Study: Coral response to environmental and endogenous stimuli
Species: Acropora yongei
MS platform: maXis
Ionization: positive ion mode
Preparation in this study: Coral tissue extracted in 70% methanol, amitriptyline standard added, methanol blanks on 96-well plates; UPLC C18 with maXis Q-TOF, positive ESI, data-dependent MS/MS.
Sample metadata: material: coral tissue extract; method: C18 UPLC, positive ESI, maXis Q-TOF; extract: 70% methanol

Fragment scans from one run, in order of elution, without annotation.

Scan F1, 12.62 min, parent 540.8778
111.0065, 10.0
129.9880, 23.5
130.9981, 11.8
134.0197, 14.6
135.0008, 10.9
153.0057, 13.1
158.9628, 43.1
160.9693, 5.9
183.0605, 10.0
197.9775, 27.0
200.9531, 100.0
205.0955, 6.5
219.9209, 11.3
226.9492, 41.2
228.8338, 4.4
244.9243, 9.4
251.1237, 6.3
265.9539, 11.1
273.1781, 10.5
290.8963, 7.2
310.9338, 10.2
336.9183, 5.0
365.1917, 9.1
390.1337, 12.6
413.2051, 7.6
459.1756, 8.3
467.2107, 11.1
494.2749, 6.5
507.2430, 11.3
520.3745, 8.1
537.5980, 8.3
538.3781, 9.4
538.8400, 9.4
539.3251, 10.2

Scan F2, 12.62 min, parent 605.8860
129.9920, 15.0
130.9890, 16.4
158.9630, 34.8
160.9769, 16.1
174.9348, 14.2
175.9576, 9.1
197.9711, 22.9
200.9520, 100.0
221.9709, 15.6
226.9533, 66.3
227.7603, 5.1
227.9496, 12.5
242.9265, 15.3
251.1300, 9.6
262.8764, 12.5
265.9596, 58.6
266.0740, 4.5
266.9557, 15.9
268.9612, 11.9
277.1859, 15.3
298.9104, 5.1
336.9345, 11.9
362.9247, 13.6
362.9740, 17.3
363.1560, 14.5
366.8860, 5.4
378.9027, 12.2
472.9235, 7.9
546.4894, 9.6
558.4642, 8.8
572.4957, 10.5
603.2640, 5.9
603.4006, 14.7

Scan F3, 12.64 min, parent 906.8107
158.9629, 17.6
218.9207, 5.8
226.9486, 55.2
227.9622, 5.3
228.9576, 10.2
234.8904, 5.9
245.0978, 5.1
294.9355, 8.7
312.9255, 5.9
362.9256, 62.5
363.9281, 9.6
364.9196, 5.1
419.3060, 6.4
430.9126, 100.0
431.9146, 14.7
433.9349, 6.0
446.8900, 5.5
469.9508, 6.2
498.9023, 52.2
498.9670, 5.6
499.9302, 5.2
502.8445, 4.5
566.8910, 54.7
567.8931, 5.6
575.4352, 7.1
626.8275, 4.9
634.2184, 6.0
634.8779, 6.5
635.8644, 5.0
702.8673, 10.7
715.8721, 6.0
770.8507, 13.2
770.8942, 5.4
838.8278, 5.3
842.8326, 5.5
870.8168, 5.7

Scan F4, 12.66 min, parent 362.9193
90.9753, 70.2
91.9060, 24.5
134.0951, 15.4
148.1091, 20.5
149.1184, 6.7
158.9640, 100.0
158.9951, 10.4
159.9652, 15.4
174.0139, 16.1
179.1430, 19.8
203.0051, 13.4
226.9481, 36.2
227.0180, 18.1
227.9621, 21.5
228.0506, 14.1
230.0600, 57.1
232.0570, 43.0
233.0652, 25.2
240.0546, 23.8
242.0469, 35.2
301.1047, 16.8
303.2392, 13.8
304.0264, 11.4
321.9383, 7.7
344.2252, 6.7

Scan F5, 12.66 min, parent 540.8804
90.9735, 15.7
106.9549, 21.6
132.9820, 16.0
135.0046, 11.6
137.0541, 12.9
158.9627, 16.3
197.9724, 13.2
200.9525, 100.0
202.9824, 21.0
226.9544, 31.3
228.9652, 15.1
242.9246, 16.0
243.9493, 14.7
245.0820, 14.4
254.3115, 13.8
265.9633, 37.3
266.9694, 6.9
268.9445, 12.9
270.0119, 15.4
270.9840, 16.6
271.0692, 16.3
285.3213, 7.8
293.0952, 9.4
311.9227, 14.7
336.1427, 12.5
336.9203, 18.5
339.1523, 6.9
351.1719, 14.1
362.9305, 8.5
383.1780, 11.3
407.2095, 10.3
410.1746, 15.1
410.9368, 13.5
471.2607, 21.9
472.2809, 7.5
523.3543, 10.7

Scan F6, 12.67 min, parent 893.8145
145.9614, 13.6
158.9642, 28.9
208.9400, 15.0
226.9488, 100.0
265.9612, 18.1
294.9264, 15.6
362.9268, 59.2
404.9116, 19.3
425.0550, 15.9
430.9163, 48.2
446.9032, 14.5
464.8970, 14.7
485.2308, 15.9
486.9041, 14.5
488.8668, 15.6
490.8599, 14.7
498.8777, 13.6
498.9122, 28.6
556.8563, 21.0
558.8519, 23.5
566.8853, 53.8
570.8609, 20.4
608.8679, 22.9
624.8543, 30.6
626.8420, 18.4
634.8660, 23.8
657.8545, 13.9
673.9089, 16.1
702.8778, 22.9
719.8417, 15.0
741.8479, 16.4
748.5845, 14.5
760.8179, 22.4
769.4461, 15.9
825.8285, 15.6
880.8217, 17.3

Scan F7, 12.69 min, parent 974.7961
158.9646, 8.2
226.9525, 56.2
228.9548, 6.9
244.9332, 7.6
294.9351, 15.9
314.3466, 10.7
326.8966, 6.9
362.9247, 49.0
362.9885, 8.0
363.9330, 8.3
364.0927, 6.5
393.2998, 6.6
430.9159, 100.0
431.3488, 7.1
432.9285, 8.0
433.9193, 7.6
494.9733, 8.2
498.8994, 66.0
500.9553, 7.9
566.8884, 49.3
567.9006, 12.1
568.8951, 7.6
570.9793, 6.8
634.8773, 33.4
638.8441, 6.9
639.1007, 7.4
702.8651, 26.6
703.9014, 7.2
704.8806, 7.2
760.8772, 6.8
763.8279, 7.2
768.8192, 7.2
770.8399, 21.6
771.8417, 12.6
836.9689, 8.2
906.8483, 14.5

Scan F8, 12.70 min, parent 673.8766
128.9491, 16.1
129.9834, 17.5
158.9656, 12.6
175.9493, 11.7
200.9535, 89.2
226.9505, 100.0
227.9492, 13.7
242.9172, 16.1
243.9376, 12.0
265.9647, 47.7
266.9702, 13.7
267.9694, 14.9
294.9763, 9.6
298.9993, 11.4
303.8885, 12.9
336.9242, 55.0
341.1316, 12.6
352.8868, 17.0
362.9309, 12.9
375.9328, 12.3
379.9061, 17.0
401.9429, 9.9
404.9168, 10.5
410.8654, 9.6
420.8896, 10.8
422.8680, 13.5
433.3391, 12.0
437.1839, 13.5
447.8994, 23.7
472.9043, 20.2
493.2569, 14.3
498.8995, 16.7
514.8903, 13.5
515.8752, 17.2
610.8434, 16.1
671.3753, 12.6

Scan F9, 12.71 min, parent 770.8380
158.9628, 15.5
226.9504, 100.0
294.9393, 11.8
362.9266, 43.6
363.9266, 8.3
364.9286, 8.5
403.1562, 4.1
430.9157, 33.3
431.4598, 4.1
431.9121, 10.9
498.9031, 11.7
566.8824, 7.7
634.8758, 5.5
702.8617, 6.0

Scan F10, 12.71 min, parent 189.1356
104.0464, 11.5
120.0831, 11.7
134.0966, 100.0
135.0995, 19.6
142.0476, 10.8
145.0891, 9.9
148.1187, 14.0
149.1206, 38.1
150.1267, 23.6
151.1303, 11.7
159.0933, 13.3
160.1115, 10.6
161.1099, 8.6
169.0930, 7.0
173.1051, 8.8
174.1125, 13.5

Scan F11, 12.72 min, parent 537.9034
68.0893, 12.5
129.9881, 16.3
130.9865, 7.8
132.9593, 11.0
158.9624, 50.8
163.9391, 7.4
165.0852, 11.8
195.0991, 8.8
197.9725, 9.0
200.9519, 100.0
201.9548, 12.0
226.9509, 47.6
227.9519, 19.9
230.0540, 8.4
230.9211, 9.0
243.9373, 7.4
265.9615, 10.2
266.9601, 10.4
268.9376, 9.8
278.1468, 9.4
281.0486, 8.2
282.2772, 9.4
289.9119, 11.4
294.9282, 10.4
295.1504, 9.0
299.3260, 9.0
300.9257, 11.4
309.1633, 9.4
328.9003, 7.6
373.9516, 8.0
401.1767, 7.4
420.0362, 11.6
441.2080, 8.0
471.7542, 8.8
535.2984, 17.7
536.3374, 8.4

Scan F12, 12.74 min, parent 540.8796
106.9509, 16.1
128.9534, 10.7
129.9859, 12.6
135.0065, 10.5
158.9651, 13.6
197.9770, 13.1
200.9503, 100.0
200.9892, 15.6
201.9588, 15.1
202.9628, 11.2
224.9510, 10.0
225.1122, 11.2
226.9509, 69.8
228.9595, 10.5
239.1555, 10.7
239.9625, 14.6
242.9213, 14.8
243.1018, 10.0
249.1587, 10.7
265.1552, 12.2
265.9645, 30.4
268.9309, 10.9
268.9582, 12.9
313.6584, 10.0
321.3355, 10.9
336.9284, 44.5
344.8610, 14.8
356.0486, 12.6
362.9113, 11.4
404.9108, 9.7
430.9059, 10.9
451.9022, 13.9
494.2953, 11.7
511.4317, 13.9
539.2123, 13.6
539.2632, 12.2

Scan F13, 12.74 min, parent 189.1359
94.0669, 18.2
117.0666, 16.9
118.0656, 14.0
119.0950, 13.0
134.0957, 100.0
134.8730, 5.5
135.1032, 22.4
135.8640, 5.5
135.9916, 15.3
145.0949, 14.3
147.0842, 20.1
149.1191, 43.8
159.0907, 19.8
160.1129, 31.8
174.1244, 6.2
185.1092, 14.6

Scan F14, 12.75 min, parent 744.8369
47.9908, 17.2
135.0001, 13.9
158.9634, 24.8
200.9562, 14.2
226.9523, 48.0
265.9586, 29.9
270.9745, 33.8
294.9352, 13.9
336.9273, 16.3
362.9297, 14.5
363.9288, 15.1
379.9132, 13.6
401.9353, 26.3
404.9125, 43.8
406.9718, 17.8
431.8938, 16.6
447.9099, 13.9
469.1684, 15.1
469.9248, 29.3
470.0136, 16.9
470.9547, 13.0
470.9979, 13.6
472.9002, 100.0
473.8961, 23.6
475.9388, 13.0
486.3807, 14.2
498.9099, 16.3
537.9022, 15.7
540.9017, 26.9
566.8857, 24.8
608.8814, 25.4
609.8690, 15.7
673.5933, 13.6
677.7939, 17.5
702.8758, 13.9
705.0883, 14.8

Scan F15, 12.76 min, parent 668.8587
158.9641, 38.8
158.9959, 8.5
218.2184, 9.5
226.9512, 100.0
227.9497, 8.5
253.1082, 9.2
258.9002, 10.1
262.9636, 8.9
294.9401, 23.0
295.1889, 9.0
311.0954, 8.9
332.9266, 9.9
336.9308, 12.3
362.9294, 37.3
363.9265, 7.5
365.1766, 9.4
393.3007, 7.5
396.8885, 17.0
422.6602, 9.5
430.9139, 26.2
431.9275, 17.0
455.3372, 7.8
463.8616, 7.7
466.9141, 7.3
467.0861, 7.8
485.3341, 8.5
498.8963, 13.0
530.8824, 10.4
533.4993, 9.7
566.8976, 47.5
567.8958, 8.9
567.9622, 8.7
573.8633, 13.1
634.8766, 9.0
635.8823, 7.7
636.9003, 10.1

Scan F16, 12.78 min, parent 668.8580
158.9617, 13.6
174.9399, 13.6
216.9177, 12.1
226.9523, 100.0
227.9499, 31.4
228.9570, 15.7
258.8998, 15.4
270.9686, 12.1
294.9384, 24.5
298.9686, 16.0
326.9121, 16.0
352.8871, 13.9
354.2080, 20.5
362.9296, 64.4
363.9283, 17.2
380.1740, 14.5
401.9350, 13.3
412.9337, 13.9
422.8888, 12.1
430.9163, 32.3
431.9250, 12.1
432.9289, 16.3
437.1759, 13.0
437.8752, 20.2
461.0235, 17.5
463.8866, 13.6
464.8644, 11.8
489.9082, 19.3
498.9019, 52.2
499.9139, 13.3
502.8817, 12.7
561.1051, 13.3
566.8955, 34.7
568.8772, 17.5
634.8748, 23.0
666.5887, 12.4

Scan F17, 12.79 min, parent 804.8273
158.9627, 22.3
226.9513, 100.0
242.9286, 13.4
265.9716, 21.8
294.9436, 14.0
352.1809, 13.7
362.9248, 29.3
363.9357, 11.6
430.9139, 53.0
432.9377, 11.3
469.9395, 12.4
476.2265, 9.9
489.4634, 12.1
498.8989, 46.5
499.9139, 22.3
566.8961, 27.7
566.9943, 19.6
567.8944, 17.7
598.8483, 12.4
634.8780, 30.9
634.9221, 27.7
635.8903, 17.2
665.4126, 21.0
666.8093, 11.3
666.8203, 10.5
667.5602, 10.8
669.1860, 11.6
670.1967, 10.5
702.8615, 16.1
703.8691, 11.8
714.9001, 14.5
762.8333, 10.5
770.8516, 21.5
771.8743, 10.8
801.7081, 25.0
802.3920, 12.4

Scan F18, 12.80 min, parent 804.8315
158.9605, 53.7
191.0400, 18.1
226.9519, 100.0
227.9582, 29.2
265.1362, 16.5
265.9588, 29.2
270.9685, 15.9
294.9355, 17.8
336.9579, 20.3
362.9221, 28.9
363.9340, 14.9
365.7541, 12.1
371.1557, 16.2
401.9350, 17.1
430.9122, 60.3
431.9258, 20.0
449.1911, 16.5
469.8980, 14.6
495.0664, 13.0
498.9042, 26.0
532.8411, 15.9
534.9196, 14.3
566.8915, 34.3
567.8757, 15.6
600.4947, 13.6
600.9142, 19.7
605.9055, 16.8
627.8359, 12.4
628.0703, 16.5
634.8689, 35.9
673.8787, 14.3
703.8464, 15.6
734.8420, 12.4
738.0175, 12.7
770.8539, 18.4
771.8644, 12.4

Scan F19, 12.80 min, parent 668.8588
158.9631, 10.6
174.9266, 8.7
200.9439, 7.5
226.9519, 100.0
227.9544, 8.2
265.9615, 8.2
294.9389, 13.6
295.0277, 7.5
311.1123, 7.4
336.9396, 9.1
362.9250, 61.8
395.8774, 7.2
395.9408, 6.7
404.9129, 6.9
422.8920, 6.7
430.4152, 8.2
430.9153, 29.6
431.9170, 8.7
437.0009, 8.2
447.0089, 7.2
447.8971, 7.2
448.0024, 9.5
465.2116, 7.2
498.9014, 22.2
502.8904, 10.1
507.4439, 7.5
514.2855, 9.8
524.8686, 10.8
556.8531, 7.4
566.8889, 28.4
567.8805, 8.8
634.8643, 21.2
635.8788, 7.0
636.8840, 8.5
665.3986, 9.1
665.5457, 7.4

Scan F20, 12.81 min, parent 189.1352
106.9017, 10.9
133.0765, 13.5
134.0965, 100.0
135.1022, 8.8
146.1014, 15.8
147.1062, 15.0
148.1110, 16.3
149.1187, 49.2
150.1233, 27.0
159.0910, 8.6
160.0714, 4.7
160.0916, 5.4
160.1117, 12.4
172.1111, 10.6
173.1085, 13.0
174.1269, 12.7
175.1346, 12.2

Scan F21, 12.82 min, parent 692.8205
158.9611, 13.3
174.9345, 13.3
176.1289, 8.4
200.9527, 26.0
216.9221, 24.8
217.9315, 8.8
218.9192, 17.7
226.9516, 100.0
227.9541, 10.3
242.9360, 6.8
259.0887, 6.5
265.9663, 7.6
267.0516, 6.5
269.1272, 7.0
290.2038, 6.6
294.9432, 10.5
336.9260, 11.0
352.8966, 17.8
353.1015, 7.8
354.8986, 8.8
362.9333, 18.3
363.9156, 6.8
365.1074, 8.1
404.9098, 10.4
405.9283, 7.8
420.8878, 6.3
476.2132, 6.3
490.8995, 8.1
498.9150, 9.8
537.3018, 6.2
540.8824, 15.7
608.5585, 7.9
608.8827, 7.9
661.9260, 6.6
689.6016, 6.2
690.6478, 7.2

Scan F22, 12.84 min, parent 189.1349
70.0509, 12.3
93.0718, 13.3
94.0652, 12.3
117.0733, 9.0
130.0611, 8.3
134.0962, 100.0
134.1209, 10.2
135.1013, 27.2
135.1207, 12.6
143.0743, 7.1
144.0806, 14.9
146.0942, 12.8
148.1079, 12.6
149.1193, 45.7
150.1169, 8.5
172.1087, 14.0
173.0943, 12.3

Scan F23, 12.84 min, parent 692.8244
158.9659, 34.2
159.9657, 10.8
162.9496, 13.7
200.9552, 11.7
216.9244, 24.6
218.9188, 21.2
226.9509, 100.0
227.9523, 8.6
265.9526, 9.5
271.9818, 7.7
276.9272, 8.8
284.9090, 10.4
294.9350, 11.7
336.9257, 14.7
352.8974, 18.7
353.0927, 7.4
354.8966, 7.9
359.0938, 8.5
362.9295, 18.2
366.1502, 8.5
390.9434, 8.6
401.9431, 8.1
404.9159, 12.2
420.8898, 21.6
422.8846, 8.6
430.9247, 11.9
472.9085, 20.3
488.8603, 7.9
502.8846, 11.3
541.8925, 7.7
543.8771, 8.1
544.8661, 8.6
559.4280, 7.6
581.8804, 9.4
690.6076, 9.5
691.1512, 8.1

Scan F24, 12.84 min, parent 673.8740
129.9874, 31.7
151.1330, 13.8
158.9647, 41.2
197.9675, 15.4
200.9526, 91.7
226.9506, 51.7
241.7420, 15.4
242.9379, 13.5
243.9439, 14.8
265.9594, 100.0
277.1359, 14.1
294.9380, 21.2
312.9827, 12.6
333.9472, 13.8
336.9275, 70.8
336.9909, 14.1
352.8851, 16.9
362.9241, 11.7
371.8770, 12.0
375.9330, 16.6
379.9140, 15.4
393.3000, 12.6
404.9036, 15.4
405.9348, 12.3
413.2207, 12.9
430.9195, 29.2
443.9507, 14.8
446.8886, 16.9
447.8804, 18.2
448.8792, 14.8
469.9370, 17.2
480.8542, 17.2
540.2862, 12.6
582.8793, 13.5
606.4936, 16.3
639.4331, 16.3

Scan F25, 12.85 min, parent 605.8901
129.9908, 32.6
150.1239, 11.4
158.9635, 35.3
159.9653, 17.4
160.1340, 14.1
172.1107, 10.8
197.9705, 14.7
198.9566, 22.8
200.9505, 100.0
218.9177, 16.8
226.9497, 36.5
228.9594, 18.0
239.9654, 18.3
242.9243, 14.4
243.9370, 23.1
264.9347, 20.1
265.9610, 63.5
268.0210, 18.0
268.9601, 13.2
294.9347, 14.7
310.9396, 20.7
333.1976, 12.0
336.9208, 22.2
354.8965, 12.0
374.9409, 13.8
375.9281, 11.1
393.2911, 13.5
395.3619, 11.7
434.8973, 13.5
435.8939, 11.1
504.8771, 13.5
511.9311, 16.8
517.4076, 13.2
537.3005, 12.3
545.3386, 15.6
603.5256, 13.5

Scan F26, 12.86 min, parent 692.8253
135.0024, 8.2
158.9660, 11.9
174.9367, 8.6
200.9510, 15.5
216.9227, 59.6
226.9505, 100.0
227.9550, 7.3
228.9518, 8.6
242.9186, 8.4
245.8742, 11.5
253.0976, 11.3
266.9892, 10.1
294.9352, 15.0
298.9161, 8.2
336.9196, 23.4
352.9008, 15.9
354.8920, 8.6
361.2797, 12.6
362.9188, 7.7
364.9468, 10.8
367.2086, 7.5
404.9279, 8.2
405.9257, 9.3
413.3167, 12.1
431.9018, 7.9
488.8590, 9.1
498.8890, 7.5
511.9131, 7.5
540.8770, 8.2
559.3371, 10.2
566.8742, 9.5
570.8817, 9.5
648.4458, 9.0
661.8476, 8.2
689.3811, 9.7
689.5535, 10.6

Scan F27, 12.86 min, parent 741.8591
129.9891, 9.0
200.9510, 35.7
226.9513, 100.0
226.9882, 10.6
232.8999, 9.4
243.9650, 14.9
265.9633, 84.2
266.8006, 10.3
294.9366, 13.1
307.9429, 10.1
333.9541, 12.4
334.0227, 12.0
336.9290, 50.2
337.9442, 10.8
338.9306, 9.0
339.1526, 12.2
362.9225, 24.6
366.9074, 9.0
401.9390, 28.0
404.9103, 52.9
430.9252, 33.8
439.2076, 9.7
446.8839, 9.6
469.9127, 9.4
469.9372, 9.4
472.9013, 36.8
473.9175, 12.6
502.8876, 14.0
566.8865, 13.1
567.1490, 9.7
568.9088, 9.0
570.8566, 9.6
571.8412, 9.4
573.9419, 9.4
583.8754, 12.9
702.8965, 11.2

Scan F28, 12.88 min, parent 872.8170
158.9678, 7.3
216.9203, 10.5
226.9510, 100.0
227.2794, 10.3
227.9563, 15.3
242.9189, 7.8
281.9401, 7.3
294.9347, 8.8
319.2130, 9.9
362.9256, 29.0
367.0374, 9.0
430.9172, 49.9
431.9395, 8.4
447.9008, 12.5
469.9406, 10.8
490.8680, 8.8
498.8989, 7.7
530.8486, 8.0
530.8864, 8.2
537.9261, 7.7
566.8940, 10.5
567.8703, 14.4
568.8951, 7.3
583.8590, 7.5
598.9344, 8.4
608.8671, 8.6
634.8587, 9.3
651.8565, 9.9
702.8515, 15.0
704.9724, 8.2
708.7926, 8.2
734.8118, 9.5
760.8544, 10.3
771.8964, 8.2
838.8457, 7.3
869.8432, 9.5

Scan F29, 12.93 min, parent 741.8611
129.9879, 12.2
158.9636, 12.7
197.9764, 10.2
200.9576, 41.7
217.0838, 10.9
226.9505, 100.0
227.9551, 12.5
242.9151, 20.0
251.1254, 14.3
265.9635, 42.3
268.9303, 10.9
271.0165, 9.8
293.1460, 14.0
294.9410, 12.0
301.2046, 10.2
333.9058, 11.6
336.9199, 33.4
362.9240, 30.3
364.9310, 10.0
370.8666, 10.0
378.9005, 11.6
381.2974, 10.9
401.2154, 15.4
401.9303, 11.8
404.9130, 34.7
405.9170, 12.9
430.9226, 14.3
469.9047, 14.3
472.8959, 17.8
498.9091, 11.1
504.0270, 12.9
537.9410, 12.5
651.8646, 10.7
676.8652, 10.5
700.8865, 12.9
725.7018, 10.5

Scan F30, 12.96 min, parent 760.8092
135.0045, 14.7
158.9622, 40.4
200.9528, 30.1
216.9173, 35.1
218.9175, 26.0
226.9492, 52.7
230.9236, 16.0
243.9398, 16.0
265.9578, 16.0
270.9822, 17.9
285.9939, 15.7
294.9412, 30.1
322.2524, 16.0
333.9459, 15.4
336.9191, 20.4
336.9394, 16.9
352.8995, 41.7
357.2807, 15.1
362.9227, 100.0
374.1317, 20.7
406.9965, 15.1
420.8851, 43.3
421.2026, 18.8
421.9522, 16.9
422.8766, 35.4
430.9137, 17.6
473.9082, 16.9
490.8739, 19.8
490.9815, 16.3
498.8844, 16.6
509.8298, 16.9
540.8911, 21.0
542.8869, 16.3
624.8453, 15.7
638.8470, 18.5
676.8500, 20.7

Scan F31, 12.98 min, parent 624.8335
158.9648, 12.5
161.1408, 9.9
200.9501, 30.9
200.9805, 10.5
208.9464, 11.4
216.9212, 100.0
218.9169, 12.2
226.9502, 70.8
227.9539, 14.6
264.9321, 12.0
265.9571, 28.6
284.9137, 13.1
289.1403, 15.2
291.2354, 11.7
314.3255, 14.6
336.9248, 10.8
337.9194, 10.5
342.0255, 16.6
352.9000, 13.1
354.8949, 12.8
368.9850, 12.0
381.1989, 10.8
404.9129, 15.2
407.9340, 15.2
415.8868, 26.5
420.8897, 10.5
434.8817, 12.2
457.8283, 12.2
472.9066, 17.8
474.9503, 16.3
488.8777, 9.9
540.8690, 16.3
591.3807, 10.8
609.5359, 13.1
622.4223, 14.0
622.9288, 11.7

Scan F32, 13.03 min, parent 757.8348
158.9628, 79.1
186.9907, 22.9
226.9505, 100.0
227.9597, 23.2
228.9598, 15.5
242.9253, 17.8
271.1093, 15.5
294.9422, 36.4
311.9553, 15.8
336.9193, 16.8
339.0397, 18.5
352.8960, 18.2
362.9263, 61.6
363.9674, 18.5
385.2388, 16.2
393.2919, 18.5
401.9408, 20.5
404.9184, 16.5
420.8877, 30.6
422.8967, 20.2
430.9097, 73.4
430.9644, 18.9
447.9181, 16.5
469.9238, 22.2
472.9113, 27.6
488.8667, 26.3
498.8985, 15.8
540.8903, 21.9
554.9066, 17.8
555.0024, 16.2
556.8546, 32.7
566.9032, 22.9
608.8909, 22.9
619.5259, 16.2
624.8538, 18.5
744.8561, 15.8

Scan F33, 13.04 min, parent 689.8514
129.9839, 20.9
158.9642, 45.4
216.9205, 13.3
216.9469, 14.5
226.9532, 100.0
227.9521, 20.1
284.9122, 19.5
294.9384, 17.7
336.9209, 13.0
352.8942, 22.1
353.1037, 15.6
362.9290, 35.4
362.9771, 14.7
379.9215, 15.6
404.9195, 19.5
411.0751, 15.9
420.8838, 64.6
420.9549, 13.9
424.8962, 13.6
430.9170, 28.6
439.2085, 14.2
469.9333, 22.1
485.2322, 20.1
488.8648, 13.3
530.8537, 16.2
540.8961, 26.2
546.8140, 13.6
552.2911, 15.0
605.8906, 15.0
608.8895, 26.5
620.4327, 13.9
621.5337, 14.5
634.8915, 13.9
673.9103, 18.3
676.8762, 29.8
687.4440, 14.2

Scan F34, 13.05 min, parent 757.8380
90.9810, 12.7
158.9644, 12.7
199.9709, 11.4
200.9543, 34.3
226.9494, 100.0
227.9633, 17.1
294.9376, 36.4
307.9529, 16.9
323.2176, 11.4
352.9020, 14.8
362.2443, 14.8
362.9225, 13.5
402.9274, 11.4
404.9200, 17.7
420.8804, 38.5
429.2540, 11.7
430.9135, 53.5
431.9052, 14.8
456.9241, 12.2
469.8961, 12.5
472.9096, 11.7
487.0689, 11.2
488.8618, 13.5
489.8795, 12.0
537.8903, 22.9
539.1326, 12.0
540.8864, 30.1
556.8552, 13.5
566.8817, 42.6
582.8672, 13.0
608.8643, 22.9
676.8859, 20.3
683.8054, 13.2
703.8823, 16.4
744.8517, 11.7
748.8288, 13.2

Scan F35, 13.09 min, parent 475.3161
90.9812, 6.8
135.0002, 4.8
157.8531, 3.1
158.9625, 13.9
200.9526, 21.5
201.9491, 3.3
202.0255, 3.1
204.9808, 4.3
211.0889, 5.0
226.9480, 3.9
230.9150, 3.7
268.9636, 3.4
269.0354, 3.7
270.1235, 3.6
270.9844, 3.9
273.1706, 4.9
274.0298, 1.8
288.1592, 4.4
304.9227, 4.0
351.1463, 2.9
404.1637, 4.5
429.2262, 4.7
430.9225, 2.2
473.3242, 5.1
473.4024, 3.8
475.3231, 100.0

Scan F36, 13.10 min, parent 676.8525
158.9622, 25.4
171.0580, 10.1
174.9477, 8.8
200.9527, 100.0
201.9526, 6.7
226.9525, 34.5
228.9479, 8.3
242.9247, 15.4
251.2337, 9.2
265.9646, 14.9
267.9760, 9.3
268.9384, 12.5
268.9739, 8.2
270.9799, 7.2
294.9353, 7.5
310.9043, 7.6
311.9343, 6.1
313.2080, 8.0
336.9277, 57.6
338.9321, 7.5
362.9251, 14.9
378.9146, 6.2
379.9125, 8.3
404.9163, 28.7
405.9124, 6.4
430.9095, 15.5
431.9146, 7.2
446.9071, 6.7
448.0194, 7.0
511.1762, 6.2
517.9025, 7.6
582.8665, 9.2
588.7751, 6.8
608.8533, 8.0
609.3641, 6.1
624.8228, 6.2

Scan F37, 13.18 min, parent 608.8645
106.9490, 4.0
158.9619, 10.1
174.9363, 4.1
200.9520, 100.0
226.9507, 20.5
227.9521, 5.1
310.9238, 6.7
336.9279, 13.1
378.9197, 6.9
446.8909, 5.2

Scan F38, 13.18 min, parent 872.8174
158.9648, 13.6
226.9500, 100.0
227.9581, 24.8
232.8943, 7.0
242.9377, 7.9
257.9079, 6.6
294.9352, 14.6
310.9262, 7.0
362.9254, 28.2
364.9285, 13.7
378.9020, 7.0
404.9047, 5.8
415.6959, 6.1
430.9122, 43.4
431.9171, 7.6
431.9523, 7.6
472.8965, 10.4
498.8982, 34.4
499.8867, 6.7
514.8902, 7.2
532.8868, 6.1
566.8890, 14.3
567.0601, 7.9
567.8755, 6.7
582.8577, 6.0
602.1683, 6.4
634.8835, 23.1
635.8711, 6.3
770.8627, 8.3
802.8367, 6.1
805.8337, 6.3
838.7833, 6.7
838.8284, 9.1
838.8723, 11.8
848.8770, 6.1
869.5798, 6.0

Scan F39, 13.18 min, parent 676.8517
158.9661, 27.1
174.9397, 6.7
176.0707, 6.5
200.9522, 100.0
201.9548, 10.0
202.9546, 7.1
218.0827, 6.0
226.9500, 41.4
242.9252, 15.4
268.0182, 6.9
268.9366, 13.7
270.9716, 6.7
271.0896, 5.6
280.8920, 5.8
294.9342, 8.0
309.0271, 6.1
310.9248, 6.4
320.2595, 6.6
336.9263, 63.8
337.9329, 5.7
339.1056, 5.8
340.1610, 6.1
378.9149, 10.0
404.9151, 13.0
406.9255, 6.1
409.1365, 5.7
423.2445, 6.9
425.2244, 6.2
430.9132, 26.1
442.8696, 6.5
446.8944, 8.8
472.9035, 9.5
498.8957, 6.4
510.8430, 7.5
515.8822, 6.0
675.2430, 6.2

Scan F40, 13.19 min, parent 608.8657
158.9645, 22.0
174.9385, 4.2
200.9522, 100.0
226.9515, 36.0
227.9543, 12.4
242.9277, 4.6
249.1626, 4.1
265.9756, 4.6
268.9409, 9.4
310.9268, 4.1
336.9317, 18.3
362.9297, 5.5
378.9255, 4.7
404.9107, 4.5
573.8276, 4.7
